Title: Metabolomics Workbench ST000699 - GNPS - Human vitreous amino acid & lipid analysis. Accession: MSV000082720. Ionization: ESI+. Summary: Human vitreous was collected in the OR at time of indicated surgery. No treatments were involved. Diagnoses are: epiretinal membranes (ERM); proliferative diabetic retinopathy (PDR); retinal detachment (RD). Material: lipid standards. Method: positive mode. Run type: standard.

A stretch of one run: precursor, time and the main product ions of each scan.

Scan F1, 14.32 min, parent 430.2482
430.2490:999 88.1130:804 369.9818:114 256.9594:87 384.3289:87 262.9749:48 369.9305:47 333.2959:45 350.3243:37 347.9904:37 344.9875:37 102.1288:30 333.3126:27

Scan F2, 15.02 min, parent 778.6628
743.6209:999 778.6588:851 761.6338:251 473.3286:165 491.3389:159 221.0472:110 237.0429:88 725.6093:58 731.5822:49 489.3218:40 507.3341:37 461.2928:36

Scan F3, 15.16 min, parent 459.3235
459.3251:999 398.9029:813 69.0466:687 380.8911:347 338.9692:304 256.9668:231 399.0374:220 398.9731:212 442.2690:187 88.1128:187 354.9756:144 415.0154:121 320.8687:106 338.8810:94 356.8949:72 399.2926:68 230.2474:64 298.2081:59 278.8499:57 398.9310:51 398.9464:51 391.2801:50

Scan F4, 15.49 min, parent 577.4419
577.4436:999 413.2661:371 383.3149:29 405.2960:28 517.1957:23 186.9950:18 560.2513:14 456.9323:13

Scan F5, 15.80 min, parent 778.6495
743.6224:999 778.6589:887 761.6339:266 473.3296:169 491.3392:164 221.0471:112 237.0417:79 725.6114:75 760.6579:43 507.3356:37 731.5797:36 479.3051:33 489.3228:33

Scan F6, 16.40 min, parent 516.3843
355.2843:999 327.2527:581 127.1113:79 155.1428:36

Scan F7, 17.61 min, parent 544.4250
355.2842:999 383.3151:690 327.2526:85 155.1428:62 127.1116:37

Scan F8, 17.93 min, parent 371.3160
268.9765:999 59.0621:675 266.9732:332 166.9482:282 194.9506:198 129.0549:167 102.1339:164 354.3746:153 354.2099:153 282.9843:137 256.9366:130 202.9104:116 184.9531:110 180.1100:109 222.9158:106 125.0964:91 111.0458:86 282.9036:68 264.9271:66 309.0414:36 71.0860:34 241.1813:32

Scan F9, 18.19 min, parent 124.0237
83.0004:999 101.0087:702 64.9302:303 64.9378:277 124.0264:144 105.9562:133 79.0538:115 78.0360:114 68.0530:106 64.0170:69
